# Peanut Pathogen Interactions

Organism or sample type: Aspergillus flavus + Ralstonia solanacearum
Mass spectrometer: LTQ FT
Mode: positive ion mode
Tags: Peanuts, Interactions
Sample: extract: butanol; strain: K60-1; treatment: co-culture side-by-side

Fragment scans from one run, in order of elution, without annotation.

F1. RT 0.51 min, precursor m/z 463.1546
# Ion m/z, Intensity
445.164, 100
446.145, 95
346.025, 60
241.029, 40
241.983, 32
419.111, 30
418.046, 27
420.096, 25
321.920, 25
417.098, 25
245.007, 24
390.039, 23
345.047, 21
246.053, 19
389.369, 18
337.105, 18
447.203, 16
403.212, 14
351.111, 13
344.382, 13
435.089, 11
377.183, 11
427.166, 11
391.241, 11
348.127, 10
407.148, 10
347.136, 10
365.178, 9

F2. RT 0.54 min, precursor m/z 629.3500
# Ion m/z, Intensity
610.961, 100
610.158, 37
584.238, 11
585.144, 11
407.081, 8
509.118, 7
570.360, 7
593.136, 6
568.355, 6
555.120, 6
513.247, 6
569.175, 6
592.317, 5
583.034, 5
467.127, 5
582.072, 4
612.243, 4
487.145, 4
531.035, 4
598.356, 4
481.175, 4
619.537, 3
528.271, 3
515.235, 3
554.222, 3
507.189, 3
599.249, 3
410.318, 3

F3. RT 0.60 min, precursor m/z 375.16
# Ion m/z, Intensity
357.116, 100
329.088, 32
331.071, 30
318.170, 26
359.219, 25
314.172, 24
315.161, 23
291.127, 21
358.215, 19
347.116, 18
300.068, 16
319.075, 15
317.252, 14
285.125, 14
290.155, 14
261.083, 13
275.187, 12
288.776, 12
360.264, 11
330.207, 11
333.058, 11
273.115, 11
307.088, 9
303.102, 9
332.127, 8
193.062, 8
255.113, 7
140.105, 7

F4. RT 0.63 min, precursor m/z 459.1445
# Ion m/z, Intensity
441.124, 100
442.102, 97
414.144, 34
413.148, 28
386.166, 24
415.165, 23
416.121, 20
417.190, 17
443.163, 17
158.919, 17
399.092, 17
346.209, 16
423.110, 16
450.525, 15
245.181, 14
424.131, 14
400.005, 14
359.054, 12
373.961, 11
431.233, 10
347.152, 10
383.208, 10
345.291, 10
372.062, 10
387.218, 9
362.083, 9
385.180, 9
263.118, 8

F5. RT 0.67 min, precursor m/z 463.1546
# Ion m/z, Intensity
445.172, 100
346.003, 62
446.150, 56
321.966, 31
389.968, 29
417.111, 24
419.175, 23
418.048, 20
241.066, 19
389.313, 17
420.113, 17
245.148, 14
403.138, 14
345.230, 14
241.930, 13
427.219, 13
447.188, 12
337.121, 11
176.919, 9
350.147, 9
348.122, 9
351.177, 9
347.136, 8
377.175, 8
391.130, 8
428.182, 8
344.182, 8
435.174, 8

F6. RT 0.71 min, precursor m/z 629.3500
# Ion m/z, Intensity
611.086, 100
610.285, 56
407.089, 16
584.289, 15
582.998, 14
585.225, 14
612.208, 11
554.935, 11
592.413, 11
509.116, 9
569.120, 9
568.419, 8
570.270, 7
487.103, 7
442.092, 6
513.267, 6
593.161, 6
530.808, 6
566.297, 6
510.139, 5
560.765, 5
508.444, 5
524.440, 5
466.160, 5
467.133, 5
287.156, 5
619.524, 5
525.253, 4

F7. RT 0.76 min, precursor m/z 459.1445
# Ion m/z, Intensity
442.116, 100
441.122, 99
414.100, 36
415.098, 26
386.170, 23
413.177, 22
159.022, 21
417.200, 21
416.104, 20
245.127, 15
371.950, 14
346.177, 14
359.040, 14
443.115, 13
399.930, 13
383.173, 13
450.412, 12
399.060, 12
328.095, 12
424.118, 12
423.172, 11
347.085, 11
385.145, 11
360.163, 10
431.169, 9
371.125, 9
374.043, 9
331.175, 9

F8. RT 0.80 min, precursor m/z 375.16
# Ion m/z, Intensity
357.130, 100
356.378, 70
331.109, 42
329.073, 36
318.150, 34
314.186, 29
300.123, 29
347.067, 26
291.046, 25
317.062, 22
330.339, 21
333.087, 21
359.127, 20
315.138, 19
358.101, 18
319.205, 17
261.047, 16
290.109, 16
285.158, 14
313.128, 14
307.023, 14
346.257, 13
289.035, 13
345.039, 12
360.181, 12
275.162, 10
274.232, 10
332.052, 10

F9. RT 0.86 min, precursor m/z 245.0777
# Ion m/z, Intensity
228.077, 100
218.035, 57
217.105, 35
184.876, 29
186.076, 24
187.089, 22
113.145, 20
123.067, 18
202.123, 18
209.877, 16
229.143, 16
84.060, 12
174.131, 11
119.933, 11
173.200, 11
199.065, 9
200.004, 9
158.056, 8
172.072, 8
164.052, 7
204.829, 7
203.118, 6
194.769, 5
171.019, 5
214.136, 5
147.055, 5
226.188, 4
155.085, 4

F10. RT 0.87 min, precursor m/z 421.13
# Ion m/z, Intensity
321.094, 100
403.091, 23
146.943, 15
402.144, 11
360.122, 11
347.095, 8
375.109, 7
202.884, 7
377.151, 7
308.089, 6
377.987, 6
306.923, 6
361.075, 6
259.063, 6
221.099, 6
349.016, 4
374.176, 4
363.136, 4
335.997, 3
379.173, 3
387.139, 3
401.036, 3
278.951, 3
359.288, 3
376.226, 3
352.950, 3
404.191, 3
393.090, 3

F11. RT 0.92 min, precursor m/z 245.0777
# Ion m/z, Intensity
228.043, 100
217.179, 66
218.068, 41
187.102, 34
202.066, 33
200.110, 33
227.081, 33
185.019, 32
229.120, 32
201.063, 24
157.120, 21
204.136, 20
209.055, 19
222.831, 18
186.060, 16
189.152, 16
120.150, 14
232.050, 13
198.865, 13
111.896, 12
106.132, 11
146.945, 10
205.073, 10
203.055, 9
140.996, 9
123.055, 8
209.967, 8
171.921, 8

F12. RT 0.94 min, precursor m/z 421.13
# Ion m/z, Intensity
321.106, 100
403.131, 19
146.932, 14
402.301, 13
360.083, 10
375.091, 8
378.015, 8
347.113, 7
361.004, 7
203.012, 6
308.059, 6
377.142, 6
259.146, 6
220.984, 5
307.134, 4
349.090, 4
336.002, 4
376.207, 3
404.117, 3
374.069, 3
279.075, 3
363.145, 3
359.293, 3
387.149, 3
352.996, 3
401.036, 3
379.050, 3
393.041, 2

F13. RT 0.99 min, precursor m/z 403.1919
# Ion m/z, Intensity
386.122, 100
385.412, 56
135.973, 49
357.999, 34
376.067, 26
360.072, 26
335.993, 25
344.053, 19
180.871, 18
284.989, 16
288.094, 16
344.989, 15
387.125, 15
357.040, 15
330.141, 15
368.136, 14
359.284, 14
181.915, 13
394.885, 12
331.155, 12
346.169, 12
387.941, 11
343.264, 10
332.066, 10
329.303, 10
314.098, 9
375.150, 9
264.214, 9

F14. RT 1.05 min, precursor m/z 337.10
# Ion m/z, Intensity
308.944, 100
319.098, 36
213.854, 33
181.985, 17
318.231, 16
291.136, 16
196.052, 13
196.925, 13
252.800, 12
277.219, 11
193.978, 9
204.088, 9
281.167, 8
320.022, 8
237.973, 8
264.139, 8
293.103, 8
263.157, 7
320.982, 7
292.065, 5
224.085, 5
215.008, 5
301.222, 4
307.905, 4
231.903, 4
230.982, 4
300.321, 4
247.033, 4

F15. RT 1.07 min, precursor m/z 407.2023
# Ion m/z, Intensity
390.079, 100
389.361, 27
362.004, 25
211.911, 21
380.088, 17
364.106, 15
212.995, 14
391.169, 12
363.335, 10
351.107, 9
250.103, 8
348.048, 8
352.069, 7
349.217, 7
294.092, 7
295.119, 7
372.237, 7
361.242, 7
289.010, 7
334.128, 7
365.077, 7
293.082, 6
333.025, 6
350.061, 6
267.128, 6
340.031, 6
222.002, 5
279.120, 5

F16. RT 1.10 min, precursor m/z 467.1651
# Ion m/z, Intensity
449.136, 100
245.062, 75
450.146, 48
423.140, 22
421.081, 18
407.112, 17
305.181, 15
422.058, 14
347.085, 13
424.120, 12
411.079, 9
381.147, 9
399.107, 9
425.117, 8
439.219, 7
408.162, 7
354.248, 7
451.190, 7
249.063, 7
395.150, 7
393.072, 7
355.294, 6
435.274, 6
296.979, 6
337.092, 6
352.070, 6
241.109, 6
405.229, 6

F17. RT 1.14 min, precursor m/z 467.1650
# Ion m/z, Intensity
449.178, 100
245.027, 83
450.159, 50
423.139, 24
305.202, 18
407.103, 18
421.162, 15
425.078, 14
424.102, 12
422.084, 12
381.077, 12
347.110, 11
411.124, 11
352.113, 10
435.194, 9
399.081, 8
248.851, 8
325.275, 7
355.076, 7
458.514, 7
378.077, 7
354.089, 7
348.102, 7
353.190, 7
431.139, 7
349.106, 6
409.142, 6
363.041, 6

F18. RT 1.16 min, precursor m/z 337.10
# Ion m/z, Intensity
309.012, 100
319.046, 42
213.939, 30
182.103, 19
290.924, 18
318.270, 15
196.063, 13
204.100, 11
293.049, 11
196.919, 9
252.857, 9
264.086, 9
277.024, 9
321.013, 9
231.857, 7
292.042, 7
320.080, 7
263.019, 6
281.098, 6
300.927, 6
214.939, 6
194.006, 5
237.998, 4
328.213, 4
209.156, 3
208.213, 3
304.973, 3
123.097, 3

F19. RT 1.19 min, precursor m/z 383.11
# Ion m/z, Intensity
365.096, 100
337.076, 34
364.372, 30
311.113, 24
233.078, 19
323.053, 18
339.086, 18
355.070, 17
366.149, 17
347.063, 10
309.105, 9
164.833, 9
251.033, 9
299.164, 8
336.162, 8
221.018, 8
297.090, 8
327.026, 8
268.120, 8
335.200, 7
282.014, 7
354.390, 7
351.174, 7
263.041, 6
238.145, 6
158.913, 6
293.081, 6
284.054, 6

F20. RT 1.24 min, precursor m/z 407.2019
# Ion m/z, Intensity
390.086, 100
389.345, 32
362.030, 23
380.088, 19
211.993, 18
364.062, 15
213.088, 11
351.107, 10
267.024, 9
391.110, 9
289.027, 8
222.095, 8
361.357, 8
349.160, 8
294.120, 8
250.036, 7
348.081, 7
363.125, 7
372.176, 6
352.036, 6
340.081, 6
279.083, 6
334.137, 5
350.109, 5
333.115, 5
309.071, 5
185.982, 5
308.154, 5

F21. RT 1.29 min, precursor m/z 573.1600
# Ion m/z, Intensity
409.085, 100
554.121, 34
408.097, 31
555.158, 11
381.067, 4
451.220, 4
233.010, 3

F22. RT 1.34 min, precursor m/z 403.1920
# Ion m/z, Intensity
386.130, 100
135.943, 58
385.400, 50
358.010, 32
335.934, 25
360.103, 23
284.984, 21
376.056, 19
180.965, 18
344.107, 18
345.029, 16
368.132, 15
387.134, 15
394.859, 14
288.093, 12
330.055, 12
359.242, 12
357.137, 12
331.133, 11
346.087, 10
261.990, 10
264.172, 9
343.236, 9
290.140, 9
375.341, 8
332.038, 8
367.417, 8
348.197, 8

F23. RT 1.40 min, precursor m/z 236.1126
# Ion m/z, Intensity
208.133, 100
217.981, 85
221.153, 60
209.880, 42
191.911, 34
207.262, 30
109.951, 26
162.914, 26
206.063, 25
192.985, 23
219.068, 20
177.961, 17
83.988, 17
190.145, 17
140.162, 15
115.049, 14
151.914, 13
155.197, 11
167.061, 11
216.117, 11
180.219, 11
197.984, 11
203.104, 11
193.953, 9
167.909, 8
179.041, 8
107.081, 7
158.187, 6

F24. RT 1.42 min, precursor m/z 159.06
# Ion m/z, Intensity
98.885, 100
116.846, 42
56.913, 17
102.857, 11
60.957, 4

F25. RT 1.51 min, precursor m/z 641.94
# Ion m/z, Intensity
623.182, 100
624.164, 60
597.246, 37
595.164, 29
581.077, 25
605.159, 17
522.023, 17
622.529, 14
583.139, 13
578.976, 12
526.240, 11
479.084, 11
499.062, 11
553.257, 10
596.231, 9
584.084, 9
551.086, 9
525.194, 9
598.291, 9
585.159, 8
625.319, 8
569.322, 8
510.202, 8
611.045, 8
529.196, 8
613.426, 8
536.510, 8
582.264, 8

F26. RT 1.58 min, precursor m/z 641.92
# Ion m/z, Intensity
623.176, 100
624.194, 35
597.255, 33
595.172, 31
605.155, 20
622.547, 13
583.115, 13
526.204, 12
551.115, 12
522.038, 11
521.138, 11
581.138, 10
569.293, 9
499.086, 9
598.344, 8
572.828, 8
537.014, 8
596.488, 8
365.176, 8
581.880, 7
479.159, 7
580.406, 7
529.110, 7
625.090, 7
499.908, 7
609.319, 6
606.268, 6
555.198, 6

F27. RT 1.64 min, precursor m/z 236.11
# Ion m/z, Intensity
217.994, 100
208.065, 39
192.141, 30
189.021, 26
209.877, 25
220.962, 22
206.100, 17
207.075, 15
208.780, 13
199.157, 9
214.049, 9
194.110, 9
190.151, 8
170.062, 8
165.961, 7
84.977, 7
196.048, 7
220.059, 6
175.953, 6
198.042, 5
122.938, 5
185.954, 4
81.894, 4
173.918, 4
117.028, 4
139.104, 4
202.944, 4
104.847, 4

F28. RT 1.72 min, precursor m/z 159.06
# Ion m/z, Intensity
98.931, 100
116.909, 46
102.893, 12

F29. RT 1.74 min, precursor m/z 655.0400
# Ion m/z, Intensity
636.311, 100
637.423, 29
610.194, 17
510.186, 12
611.238, 11
608.073, 10
597.266, 9
596.235, 9
595.137, 9
512.019, 8
609.231, 7
618.119, 7
528.091, 7
594.085, 6
534.297, 5
539.327, 5
645.001, 5
626.315, 5
474.104, 5
624.288, 5
523.255, 5
565.057, 4
550.098, 4
436.122, 4
509.181, 4
569.144, 4
586.048, 4
435.352, 4

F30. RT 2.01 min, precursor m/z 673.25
# Ion m/z, Intensity
654.370, 100
655.391, 63
510.133, 47
636.269, 25
628.303, 21
530.007, 16
637.248, 16
511.129, 16
629.294, 16
553.001, 14
635.323, 14
509.101, 14
614.091, 13
346.982, 12
613.042, 12
348.147, 11
530.992, 11
559.112, 10
615.052, 9
625.926, 9
585.254, 9
663.558, 8
642.280, 8
610.171, 8
568.133, 8
558.144, 8
653.737, 8
567.236, 7
